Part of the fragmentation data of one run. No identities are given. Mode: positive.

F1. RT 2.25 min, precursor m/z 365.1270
92.9470 / 69
133.1022 / 72
178.0574 / 96
213.1545 / 93
226.9977 / 100
245.0256 / 57
246.9109 / 70
259.9707 / 70
261.1530 / 81
262.9993 / 76
301.2521 / 72
344.8752 / 56
355.0622 / 89
363.2434 / 61

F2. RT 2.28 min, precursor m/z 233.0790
113.9658 / 23
120.9891 / 21
157.0774 / 22
185.9919 / 41
215.0971 / 25
233.0755 / 100

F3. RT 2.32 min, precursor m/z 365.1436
171.8813 / 100
239.0896 / 75
305.1650 / 79
305.8608 / 45
307.2617 / 84
327.1637 / 84
360.9710 / 11

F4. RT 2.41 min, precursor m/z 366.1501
111.0001 / 13
127.0351 / 100
171.8317 / 59
197.0331 / 91
214.8666 / 76
243.1102 / 78
249.8816 / 93
276.2673 / 50
282.8998 / 59
305.9234 / 85
323.2299 / 59
347.1188 / 48

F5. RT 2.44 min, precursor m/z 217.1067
111.9647 / 24
144.0775 / 25
159.9769 / 35
166.0629 / 29
188.0225 / 44
194.9379 / 30
197.0136 / 10
206.9958 / 17
217.1050 / 100

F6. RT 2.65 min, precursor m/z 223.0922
102.9282 / 12
140.9577 / 22
142.9568 / 9
143.9604 / 23
158.9814 / 16
159.9717 / 13
169.0306 / 23
198.9627 / 21
207.0901 / 17
223.0958 / 100

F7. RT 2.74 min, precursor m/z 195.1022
119.8489 / 60
135.0542 / 51
151.0387 / 74
164.9872 / 72
168.0745 / 98
186.9240 / 87
192.9890 / 100
193.0844 / 70

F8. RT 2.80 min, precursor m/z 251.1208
155.0584 / 38
158.0668 / 17
168.0049 / 38
181.0444 / 35
199.1537 / 16
201.9780 / 31
212.0488 / 33
221.0311 / 41
234.1208 / 23
249.1176 / 24
251.1244 / 100

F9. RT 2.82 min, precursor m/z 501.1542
140.0707 / 11
141.0523 / 10
146.0648 / 11
181.0551 / 10
198.0458 / 10
221.0163 / 11
265.1146 / 10
283.1410 / 10
285.1237 / 9
341.2846 / 12
410.0851 / 12
431.1588 / 10
498.5114 / 13
501.1555 / 100

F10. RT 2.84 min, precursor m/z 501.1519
91.0875 / 84
126.0255 / 78
179.0708 / 78
181.0606 / 78
217.0839 / 79
221.0815 / 76
225.9705 / 84
250.0800 / 76
293.1480 / 86
295.9730 / 83
398.9848 / 79
423.0763 / 79
441.0511 / 74
490.2538 / 100

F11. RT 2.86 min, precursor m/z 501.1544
97.0654 / 10
127.0396 / 9
181.0658 / 12
211.0791 / 10
275.1602 / 12
307.1501 / 10
381.0502 / 10
409.0942 / 10
422.1187 / 10
437.0972 / 9
462.5491 / 11
497.4499 / 12
499.2072 / 12
501.1573 / 100

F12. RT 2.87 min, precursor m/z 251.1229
118.9443 / 23
139.0526 / 26
177.0602 / 34
186.0734 / 29
209.9817 / 22
210.0451 / 22
222.1125 / 23
236.0617 / 14
240.2358 / 28
242.1956 / 24
249.1034 / 33
249.2151 / 8
251.1207 / 100

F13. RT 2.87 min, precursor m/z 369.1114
131.0869 / 87
251.1701 / 87
279.0765 / 71
279.9716 / 84
307.0978 / 73
322.1216 / 73
328.2266 / 79
331.1865 / 68
333.1417 / 100
334.1123 / 84
352.1879 / 62
355.0586 / 77
366.1094 / 80
367.1820 / 64

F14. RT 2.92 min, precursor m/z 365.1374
167.8218 / 29
172.9867 / 75
178.0600 / 64
190.0117 / 82
195.0989 / 64
209.0366 / 64
232.0484 / 84
277.0386 / 76
280.9114 / 45
297.1381 / 67
309.1555 / 100
310.1186 / 71
344.2804 / 47
363.2567 / 51

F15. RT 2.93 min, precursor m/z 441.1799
178.0600 / 86
205.0444 / 80
205.1300 / 85
224.1400 / 63
233.1320 / 75
241.1466 / 66
249.0736 / 68
251.1322 / 68
265.1479 / 77
281.1144 / 71
361.0995 / 100
419.1712 / 62
427.0192 / 62
427.2372 / 66

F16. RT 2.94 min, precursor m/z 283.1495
93.9534 / 73
137.0601 / 100
139.0714 / 73
153.0526 / 75
156.0813 / 77
171.1150 / 73
190.9788 / 71
217.1190 / 77
219.0177 / 75
222.0710 / 79
227.1268 / 85
235.0964 / 90
252.0795 / 90
265.1472 / 85

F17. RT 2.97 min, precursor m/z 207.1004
151.0304 / 65
153.0403 / 100
162.1391 / 75
179.0363 / 75
179.1215 / 90
205.0846 / 82
205.1216 / 67
207.0984 / 75

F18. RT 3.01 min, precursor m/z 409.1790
108.9338 / 21
123.0425 / 18
137.0974 / 16
192.0805 / 17
195.0907 / 24
202.1874 / 16
234.1208 / 16
239.1265 / 17
267.0821 / 18
272.9987 / 16
321.2792 / 22
346.1740 / 16
391.3368 / 18
409.1816 / 100

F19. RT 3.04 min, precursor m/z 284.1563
153.0893 / 66
156.9651 / 68
163.0449 / 77
199.1704 / 72
209.1920 / 85
232.0361 / 64
237.0564 / 82
246.1358 / 76
249.1426 / 100
257.9176 / 68
265.1388 / 99
266.1102 / 82
267.1534 / 72
278.0498 / 81

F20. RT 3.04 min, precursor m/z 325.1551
81.9038 / 37
95.0911 / 43
104.0316 / 38
167.0954 / 41
175.0398 / 34
238.0902 / 40
258.0807 / 34
267.1144 / 40
279.0630 / 33
285.2769 / 100
303.0684 / 56
307.1140 / 41
309.1405 / 38
323.1395 / 74

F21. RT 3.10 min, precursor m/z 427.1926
125.0174 / 48
131.1758 / 63
150.0339 / 44
172.0013 / 42
184.0643 / 74
229.1288 / 41
265.1414 / 100
307.1116 / 45
307.1639 / 42
337.1751 / 41
344.0847 / 53
347.8348 / 45
415.3089 / 54
425.2151 / 48

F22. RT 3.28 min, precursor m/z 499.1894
142.0197 / 17
153.0218 / 25
154.0662 / 19
181.0043 / 17
181.0477 / 60
267.1549 / 17
303.1276 / 20
315.0660 / 19
325.1042 / 34
326.0970 / 20
400.0867 / 17
426.2014 / 17
427.1840 / 20
499.1955 / 100

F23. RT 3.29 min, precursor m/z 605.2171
194.1409 / 9
198.0820 / 8
305.1509 / 11
310.1780 / 10
351.1798 / 9
352.1652 / 9
365.1407 / 13
365.2337 / 9
425.2113 / 10
528.6746 / 9
602.1973 / 10
602.6888 / 10
603.2047 / 32
605.2167 / 100

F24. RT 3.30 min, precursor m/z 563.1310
131.1073 / 100
181.0527 / 73
201.2290 / 73
267.1561 / 70
281.1282 / 83
283.1541 / 72
284.1631 / 67
295.1548 / 72
305.1405 / 78
395.1175 / 87
427.9820 / 67
432.0433 / 70
473.1519 / 77
561.1425 / 67

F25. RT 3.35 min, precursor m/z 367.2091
110.8575 / 35
127.0754 / 29
183.1022 / 33
194.9738 / 27
221.1582 / 33
266.9518 / 32
311.0972 / 39
316.0809 / 34
327.0843 / 29
331.1935 / 31
347.1965 / 35
360.2036 / 33
365.1368 / 92
367.2111 / 100

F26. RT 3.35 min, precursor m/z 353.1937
105.0695 / 39
119.0506 / 38
134.9293 / 32
157.0848 / 31
173.0809 / 44
181.0443 / 45
239.1418 / 33
241.1033 / 38
259.1241 / 37
310.0975 / 33
337.1714 / 39
337.7052 / 39
351.1799 / 48
353.1892 / 100

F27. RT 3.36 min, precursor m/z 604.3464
252.1266 / 48
259.1465 / 49
273.0478 / 50
291.1202 / 47
307.1778 / 47
309.0994 / 47
331.9509 / 52
351.1836 / 46
365.1357 / 100
365.1957 / 57
422.1102 / 47
447.1576 / 53
524.1812 / 50
604.3444 / 64

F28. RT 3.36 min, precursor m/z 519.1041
185.0890 / 46
219.1059 / 45
238.0933 / 46
241.0847 / 44
256.1467 / 44
267.1546 / 100
277.1048 / 43
291.1449 / 43
342.1785 / 49
387.1271 / 47
443.1430 / 43
499.0044 / 43
510.0107 / 56
517.1725 / 44

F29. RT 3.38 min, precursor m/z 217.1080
93.0679 / 67
99.0322 / 24
116.9921 / 83
128.0623 / 60
141.0829 / 66
157.0698 / 59
160.0094 / 100
160.0698 / 71
169.0745 / 60
186.0732 / 69
187.0791 / 91
196.0674 / 76
197.0720 / 55
199.0271 / 50

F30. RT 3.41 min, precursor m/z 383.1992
127.0688 / 65
143.0663 / 53
143.1092 / 56
165.0896 / 56
195.9729 / 53
225.1513 / 57
251.1196 / 48
275.1338 / 52
327.1527 / 50
331.1792 / 57
346.1702 / 60
366.1931 / 52
381.1878 / 100
381.2185 / 53

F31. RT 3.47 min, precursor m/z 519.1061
136.1621 / 22
155.1056 / 28
164.0708 / 22
206.9900 / 22
277.1481 / 24
297.1211 / 24
341.2295 / 22
403.1460 / 24
413.1217 / 21
451.4612 / 21
485.2689 / 31
498.5114 / 22
517.3214 / 26
519.1086 / 100

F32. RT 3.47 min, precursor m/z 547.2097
117.0633 / 15
149.0653 / 11
178.0840 / 12
181.0578 / 10
267.1554 / 18
285.1305 / 11
297.0388 / 10
332.1543 / 11
449.9611 / 11
461.9843 / 12
474.1356 / 10
540.4879 / 10
544.7161 / 12
547.2173 / 100

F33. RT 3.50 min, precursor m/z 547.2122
163.0756 / 40
181.1168 / 38
221.1437 / 45
243.0204 / 34
247.0238 / 34
259.1501 / 32
267.1555 / 71
268.0590 / 32
286.1432 / 43
460.1511 / 34
464.2032 / 43
503.1671 / 33
545.2125 / 43
547.2142 / 100

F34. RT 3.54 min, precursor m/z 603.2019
94.0401 / 8
173.0574 / 8
214.0679 / 8
220.9511 / 10
247.0235 / 7
313.1508 / 8
325.1112 / 7
357.1617 / 7
452.0955 / 7
479.7077 / 7
510.6988 / 7
588.1890 / 8
600.1901 / 7
603.2051 / 100

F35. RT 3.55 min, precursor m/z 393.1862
95.0484 / 32
110.0710 / 47
163.0780 / 35
177.1078 / 42
187.1010 / 36
219.0941 / 32
241.0848 / 32
290.2108 / 34
295.0865 / 39
303.1135 / 38
311.1429 / 34
357.2069 / 42
370.1648 / 39
393.1896 / 100

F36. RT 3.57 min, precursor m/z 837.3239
117.0698 / 61
121.0679 / 38
127.9430 / 48
151.0425 / 38
179.0468 / 42
205.0870 / 46
217.0838 / 51
240.1834 / 40
249.1020 / 38
265.1059 / 100
330.1146 / 54
331.1104 / 40
401.1625 / 43
402.1575 / 43

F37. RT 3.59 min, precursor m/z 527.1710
106.0430 / 11
125.0605 / 17
153.0560 / 15
154.0670 / 10
181.0498 / 100
182.0535 / 24
185.0784 / 17
199.0579 / 24
218.1086 / 11
292.3411 / 11
325.0922 / 21
337.1025 / 18
343.1081 / 18
525.3013 / 12

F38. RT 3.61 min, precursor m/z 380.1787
81.9832 / 45
121.1009 / 32
149.0629 / 40
195.1047 / 28
198.0487 / 33
203.0715 / 28
210.0809 / 54
220.0736 / 28
227.0557 / 34
248.1401 / 100
250.0833 / 32
286.1432 / 30
287.1440 / 34
353.1450 / 39

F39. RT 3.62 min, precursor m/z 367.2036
109.0648 / 43
133.1138 / 25
146.0890 / 29
148.0489 / 22
251.0883 / 23
252.1080 / 27
253.1520 / 31
272.9496 / 31
273.1009 / 23
323.1265 / 22
343.0153 / 22
365.1308 / 100
365.1907 / 33
367.2070 / 81

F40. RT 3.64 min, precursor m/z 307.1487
144.0321 / 41
172.0352 / 46
202.0657 / 36
215.0913 / 40
226.1110 / 42
243.1288 / 28
251.0912 / 33
276.1284 / 39
290.1431 / 35
291.1735 / 38
294.8166 / 30
303.0755 / 34
305.1310 / 100
305.2137 / 36

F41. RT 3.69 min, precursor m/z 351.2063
108.0548 / 51
163.0755 / 48
187.0466 / 49
205.1300 / 52
207.1389 / 51
207.1732 / 53
222.1154 / 67
265.9935 / 52
281.1718 / 50
332.0091 / 50
335.1681 / 49
349.1589 / 100
349.1993 / 59
349.2398 / 56

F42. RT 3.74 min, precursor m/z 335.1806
127.0711 / 100
130.0635 / 85
151.8239 / 98
173.0785 / 74
188.0662 / 85
244.9977 / 85
287.0293 / 75
295.1928 / 94
298.1444 / 72
301.1729 / 85
324.0322 / 100
325.1402 / 81
333.1709 / 72
333.2254 / 91

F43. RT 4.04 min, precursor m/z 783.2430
155.0832 / 45
209.0798 / 64
309.0681 / 52
355.1298 / 47
365.1883 / 71
395.2246 / 45
435.2931 / 46
449.2689 / 46
491.9693 / 49
493.7854 / 51
548.3267 / 58
759.2158 / 51
780.3208 / 50
783.2354 / 100

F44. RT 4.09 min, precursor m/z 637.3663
133.0894 / 43
151.0399 / 40
167.0645 / 37
222.0885 / 40
222.1478 / 46
251.0910 / 40
259.0952 / 41
309.2148 / 39
315.0872 / 40
359.2258 / 44
437.2466 / 37
467.2047 / 38
593.1953 / 39
635.3939 / 100

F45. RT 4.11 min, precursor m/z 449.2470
124.0778 / 40
137.0063 / 42
161.0582 / 37
200.1856 / 51
264.1526 / 39
291.1981 / 46
317.6821 / 50
366.1241 / 43
378.4433 / 42
411.1292 / 35
434.1099 / 41
447.2010 / 62
447.2535 / 45
449.2450 / 100

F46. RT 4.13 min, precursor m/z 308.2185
123.0447 / 16
123.0734 / 16
136.9133 / 19
175.0636 / 17
189.1320 / 15
192.1328 / 19
223.1012 / 16
237.0381 / 18
257.1926 / 16
264.1496 / 16
273.2156 / 17
293.2064 / 15
306.1601 / 16
308.2189 / 100

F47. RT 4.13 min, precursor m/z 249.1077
123.0822 / 30
135.0550 / 62
137.0880 / 22
144.0583 / 12
169.8259 / 48
180.0948 / 33
180.9827 / 39
189.1238 / 23
195.0711 / 37
205.9803 / 31
207.9417 / 41
232.0635 / 31
247.1339 / 37
249.1061 / 100

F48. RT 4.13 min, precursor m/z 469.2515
107.0866 / 45
203.0656 / 45
221.1168 / 42
226.0960 / 45
268.0587 / 48
346.1997 / 48
385.1286 / 43
386.1331 / 49
447.2292 / 48
455.2495 / 42
461.9498 / 49
462.2749 / 43
465.9968 / 46
467.2637 / 100

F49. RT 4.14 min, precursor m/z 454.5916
81.0361 / 54
167.1057 / 41
170.7948 / 42
205.1185 / 43
225.1064 / 42
282.0501 / 40
291.2017 / 43
319.1207 / 42
368.1380 / 43
382.1853 / 56
427.7269 / 46
451.2257 / 45
452.2697 / 100
452.9041 / 49

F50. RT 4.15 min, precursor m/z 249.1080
123.1022 / 17
135.0497 / 14
160.9880 / 14
167.1059 / 14
173.1362 / 12
195.1103 / 12
207.0961 / 7
217.1485 / 11
229.0778 / 12
233.1080 / 14
235.0325 / 15
247.1123 / 18
247.1646 / 15
249.1106 / 100

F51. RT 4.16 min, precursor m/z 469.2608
212.2027 / 54
221.1349 / 67
227.1389 / 51
255.1255 / 59
287.1778 / 81
341.1158 / 51
351.1319 / 51
351.1841 / 72
352.1732 / 58
381.1787 / 52
401.2303 / 64
461.9247 / 60
462.2572 / 57
467.2548 / 100

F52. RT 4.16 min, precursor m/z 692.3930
127.0734 / 33
131.0460 / 30
137.0905 / 31
161.0588 / 30
277.1483 / 27
281.1253 / 32
283.0943 / 28
351.2112 / 27
375.1948 / 27
451.5207 / 34
666.1949 / 34
676.3226 / 32
689.8920 / 28
692.3899 / 100

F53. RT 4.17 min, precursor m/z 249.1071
117.9328 / 19
127.1249 / 21
131.0847 / 26
175.0769 / 21
187.1447 / 17
189.0692 / 23
199.1032 / 19
217.1102 / 27
220.1001 / 23
223.1311 / 23
229.1229 / 18
247.0988 / 25
247.1395 / 22
249.1051 / 100

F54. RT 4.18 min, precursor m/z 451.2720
165.0820 / 16
245.1304 / 32
251.1197 / 27
309.1627 / 29
324.7598 / 18
376.0625 / 17
405.2328 / 17
406.1288 / 16
431.2362 / 22
433.2596 / 23
435.2227 / 19
435.2805 / 25
449.2518 / 63
451.2657 / 100

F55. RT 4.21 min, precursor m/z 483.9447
129.0892 / 80
161.0940 / 83
169.1212 / 74
180.0816 / 88
267.1081 / 76
354.0579 / 76
357.0904 / 77
399.1118 / 91
481.1767 / 77
481.2391 / 100
481.2823 / 82
481.6933 / 80
482.2712 / 83
483.9476 / 79

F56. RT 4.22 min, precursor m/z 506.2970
133.0892 / 41
144.0751 / 39
155.1006 / 40
163.0781 / 38
199.1219 / 44
212.1243 / 39
221.1337 / 100
236.1474 / 44
276.1550 / 39
309.1940 / 50
383.7319 / 39
442.3394 / 41
488.1011 / 40
504.3060 / 84

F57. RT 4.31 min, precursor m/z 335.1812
123.0424 / 31
137.0693 / 30
167.0774 / 22
260.1215 / 21
275.1642 / 24
277.1445 / 25
301.1795 / 22
318.1365 / 24
331.2188 / 29
333.1614 / 22
333.1929 / 22
333.2061 / 22
333.2163 / 58
335.1804 / 100

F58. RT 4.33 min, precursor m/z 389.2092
149.0287 / 36
153.0869 / 37
217.1392 / 59
231.1202 / 30
243.1691 / 36
245.1339 / 39
249.1176 / 35
288.1935 / 31
326.1851 / 32
338.7558 / 33
347.1892 / 29
373.2234 / 91
387.2035 / 100
389.2136 / 46

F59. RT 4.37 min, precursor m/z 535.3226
165.1535 / 35
251.1165 / 37
289.1439 / 34
291.0694 / 33
301.0968 / 34
309.1696 / 36
318.1367 / 34
411.2225 / 34
468.0014 / 41
488.1757 / 33
505.1547 / 34
532.5353 / 39
533.2061 / 33
535.3199 / 100

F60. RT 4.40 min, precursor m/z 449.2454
138.0640 / 40
248.2014 / 39
251.1419 / 52
321.9754 / 42
335.1757 / 77
393.2292 / 46
393.2766 / 49
394.2008 / 41
405.2190 / 39
429.1198 / 46
447.2039 / 69
447.2372 / 96
447.3686 / 48
449.2490 / 100

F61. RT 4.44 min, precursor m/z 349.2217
126.0613 / 62
127.1160 / 64
153.0921 / 58
205.1302 / 63
208.1429 / 59
213.1170 / 60
227.2140 / 65
275.1638 / 67
281.1020 / 64
283.1245 / 74
310.0840 / 71
316.1982 / 71
333.2146 / 59
347.1778 / 100

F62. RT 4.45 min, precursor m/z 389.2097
110.0712 / 16
135.0776 / 16
137.0650 / 16
149.0946 / 15
162.0759 / 22
165.1282 / 17
167.0237 / 18
167.1060 / 18
179.1136 / 20
186.0900 / 17
206.1207 / 16
237.0355 / 18
373.1699 / 17
389.2130 / 100

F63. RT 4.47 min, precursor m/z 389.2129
146.0386 / 9
148.0515 / 8
149.1019 / 8
153.0552 / 10
155.0067 / 9
176.8911 / 8
195.0799 / 9
263.0837 / 8
269.1336 / 9
272.0627 / 8
275.2036 / 13
355.1117 / 9
374.2410 / 14
389.2139 / 100

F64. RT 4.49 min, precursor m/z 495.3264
117.0656 / 55
137.0580 / 43
160.0854 / 46
167.0984 / 47
199.0922 / 46
271.1044 / 45
275.1706 / 46
283.1515 / 47
315.2082 / 56
341.1198 / 55
360.2271 / 44
464.8085 / 44
493.2046 / 47
493.2635 / 100

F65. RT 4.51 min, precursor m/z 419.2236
115.0586 / 26
119.0877 / 27
167.0707 / 21
201.1146 / 25
206.1292 / 23
207.0933 / 21
213.1140 / 23
227.1274 / 59
231.1207 / 78
245.1404 / 75
276.1684 / 21
391.1995 / 23
401.2161 / 100
410.6541 / 23

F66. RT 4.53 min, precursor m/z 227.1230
109.0586 / 4
143.0879 / 16
176.1426 / 16
179.0523 / 18
198.1777 / 17
201.1560 / 12
202.7937 / 18
207.1277 / 16
208.0913 / 15
209.1118 / 13
227.1252 / 100

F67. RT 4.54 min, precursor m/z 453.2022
121.0987 / 13
123.0430 / 14
127.0734 / 15
157.1350 / 14
170.8679 / 14
175.0349 / 17
199.1062 / 15
271.1703 / 13
279.0801 / 15
305.1689 / 22
399.2436 / 13
421.1791 / 14
451.2675 / 100
453.2041 / 62

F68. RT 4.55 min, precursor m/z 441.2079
153.0550 / 7
196.0928 / 7
243.7748 / 6
244.1168 / 8
251.1638 / 6
261.1096 / 11
293.1377 / 7
344.8717 / 8
394.1294 / 6
399.2113 / 7
399.9872 / 7
401.4175 / 6
439.2461 / 6
441.2094 / 100

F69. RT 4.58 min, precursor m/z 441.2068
111.0463 / 29
170.0285 / 26
183.0370 / 28
207.1419 / 30
209.1088 / 27
227.1599 / 26
261.1106 / 73
262.1116 / 41
287.0529 / 29
324.1325 / 29
325.1510 / 31
341.1782 / 30
426.2467 / 28
441.2084 / 100

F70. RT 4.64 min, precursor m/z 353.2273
141.0831 / 23
197.0583 / 20
197.1282 / 24
209.1663 / 27
218.1408 / 32
220.1207 / 21
227.0968 / 28
291.2077 / 24
297.1177 / 24
319.1975 / 32
323.1907 / 23
351.2067 / 100
351.2884 / 20
353.2294 / 69

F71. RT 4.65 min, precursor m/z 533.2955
163.0730 / 41
208.0050 / 48
242.1554 / 45
243.1258 / 40
309.1942 / 50
319.1459 / 41
371.1613 / 55
391.1873 / 40
407.1603 / 41
419.1593 / 46
500.2951 / 48
514.1684 / 41
515.2892 / 59
517.3050 / 100

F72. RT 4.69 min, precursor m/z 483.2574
109.8665 / 38
123.0426 / 52
236.0833 / 42
264.0722 / 36
318.1370 / 45
345.6855 / 42
355.1188 / 39
421.2565 / 40
463.2688 / 48
467.1194 / 38
469.2598 / 42
480.3535 / 50
481.2389 / 47
483.2575 / 100

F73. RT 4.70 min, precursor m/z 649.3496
217.1103 / 63
320.1494 / 63
337.1955 / 99
387.2216 / 77
388.2523 / 75
390.2039 / 64
395.2487 / 65
407.1484 / 67
414.8552 / 62
462.2712 / 98
464.3661 / 64
532.1683 / 84
620.2021 / 64
649.3583 / 100

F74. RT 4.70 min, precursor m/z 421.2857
108.0528 / 43
159.1146 / 36
203.1509 / 47
236.0374 / 37
279.0334 / 51
309.1593 / 42
332.2198 / 39
403.2408 / 49
405.2590 / 56
411.1703 / 43
418.7439 / 39
419.1757 / 40
419.2430 / 100
419.2939 / 36

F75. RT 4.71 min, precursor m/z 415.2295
126.1014 / 14
167.0723 / 11
171.1019 / 19
227.1246 / 29
228.1357 / 13
247.1300 / 13
304.0777 / 13
338.9208 / 12
361.2320 / 11
367.2031 / 12
397.2294 / 23
406.6863 / 15
413.2090 / 12
415.2294 / 100

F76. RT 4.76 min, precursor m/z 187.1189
89.1075 / 19
126.8802 / 39
137.9631 / 46
144.9554 / 33
151.1548 / 39
169.1246 / 43
185.1376 / 52
187.1164 / 100

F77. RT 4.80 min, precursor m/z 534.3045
209.0826 / 79
218.1229 / 77
219.8991 / 80
231.1093 / 80
333.1487 / 80
342.8120 / 89
398.2174 / 74
448.2188 / 77
452.9718 / 100
497.7025 / 76
499.3005 / 89
509.4939 / 88
534.2988 / 94
534.3104 / 95

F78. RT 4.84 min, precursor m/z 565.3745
82.0192 / 25
87.0734 / 27
123.0801 / 54
163.1086 / 26
251.1292 / 26
289.1575 / 27
296.1407 / 25
356.7107 / 26
416.0965 / 30
507.6675 / 26
519.3171 / 28
548.3641 / 30
563.2986 / 27
563.3466 / 100

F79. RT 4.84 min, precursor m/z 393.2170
111.0463 / 30
125.0198 / 32
137.0555 / 42
149.0267 / 29
151.0719 / 26
153.9946 / 33
167.0364 / 34
175.1138 / 29
197.1198 / 28
276.0690 / 26
312.1620 / 26
316.1165 / 31
383.1862 / 33
393.2220 / 100

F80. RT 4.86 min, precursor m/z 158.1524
102.0899 / 24
118.0841 / 20
137.0927 / 20
158.1541 / 100

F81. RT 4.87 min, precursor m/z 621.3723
123.0801 / 34
173.9935 / 41
251.1228 / 39
275.1602 / 35
311.2027 / 38
324.2291 / 35
379.2031 / 36
409.2151 / 35
466.1862 / 40
585.1570 / 37
588.3390 / 38
618.3593 / 35
619.3026 / 78
619.3740 / 100

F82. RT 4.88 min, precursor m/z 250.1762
156.9154 / 32
158.9589 / 27
193.9747 / 23
205.1614 / 26
230.1363 / 42
237.0168 / 22
238.1120 / 25
248.0822 / 29
250.1744 / 100

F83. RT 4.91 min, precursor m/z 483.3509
109.1043 / 55
125.0599 / 43
171.1047 / 43
184.1131 / 43
194.1190 / 51
212.2027 / 48
227.1234 / 43
234.1849 / 53
349.2770 / 44
432.2343 / 44
445.0185 / 46
467.0722 / 63
471.2367 / 44
481.2361 / 100

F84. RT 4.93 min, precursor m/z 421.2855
163.1163 / 31
173.1178 / 36
193.0666 / 28
221.0578 / 33
223.0955 / 27
227.1269 / 28
250.1745 / 28
291.1884 / 36
303.1658 / 36
402.7267 / 27
405.2870 / 27
419.2475 / 56
419.2809 / 95
421.2896 / 100

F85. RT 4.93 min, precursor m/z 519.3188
99.0442 / 73
119.9995 / 97
279.1930 / 70
281.1486 / 79
303.1034 / 100
308.1976 / 89
331.1685 / 84
362.0422 / 78
369.2314 / 79
391.2228 / 73
419.2735 / 70
453.2816 / 70
516.4484 / 83
517.2887 / 95

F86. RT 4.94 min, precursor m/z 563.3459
167.0750 / 61
323.1299 / 67
323.1693 / 45
337.1106 / 75
341.1231 / 49
357.0718 / 46
400.1824 / 46
407.1708 / 53
468.1739 / 48
469.3201 / 45
491.5988 / 47
561.2676 / 60
561.3344 / 100
563.3503 / 94

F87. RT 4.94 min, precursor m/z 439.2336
125.0999 / 31
169.0877 / 30
225.1395 / 29
301.1142 / 25
308.1627 / 27
334.1780 / 28
336.2113 / 26
375.2024 / 30
376.1360 / 34
396.1473 / 25
402.7307 / 32
437.1640 / 31
437.2192 / 100
439.2388 / 40

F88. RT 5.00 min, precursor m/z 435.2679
109.0979 / 12
203.1109 / 13
223.1309 / 13
231.2425 / 12
309.3618 / 11
311.1849 / 12
331.1862 / 11
349.2950 / 13
369.9234 / 11
377.2403 / 12
415.2439 / 11
419.2525 / 12
433.2589 / 58
435.2684 / 100

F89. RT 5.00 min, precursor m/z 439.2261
111.0818 / 22
113.0582 / 22
124.0490 / 27
147.1129 / 26
179.0546 / 22
250.1490 / 23
279.0630 / 23
319.1811 / 23
366.1852 / 23
386.9391 / 26
421.2477 / 27
437.1956 / 27
437.2479 / 29
439.2258 / 100

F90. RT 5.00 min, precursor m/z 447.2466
108.0113 / 30
125.0929 / 32
203.1377 / 32
241.1395 / 30
245.1376 / 30
260.3269 / 38
291.1235 / 30
347.1038 / 30
378.7145 / 37
403.1976 / 36
411.2355 / 78
429.2533 / 100
430.2491 / 37
445.2526 / 64

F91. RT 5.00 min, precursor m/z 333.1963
144.0965 / 43
149.0603 / 39
169.8363 / 40
175.0793 / 32
178.0493 / 33
179.1159 / 33
181.0657 / 36
201.1641 / 31
249.7399 / 32
269.1154 / 33
291.1847 / 36
331.1585 / 67
331.1868 / 30
333.1949 / 100

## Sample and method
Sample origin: Homo sapiens
Mass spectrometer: maXis
Method: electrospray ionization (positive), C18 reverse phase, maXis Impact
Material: skin swab
Extract: ethanol-water (1:1)
Clinical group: healthy
Data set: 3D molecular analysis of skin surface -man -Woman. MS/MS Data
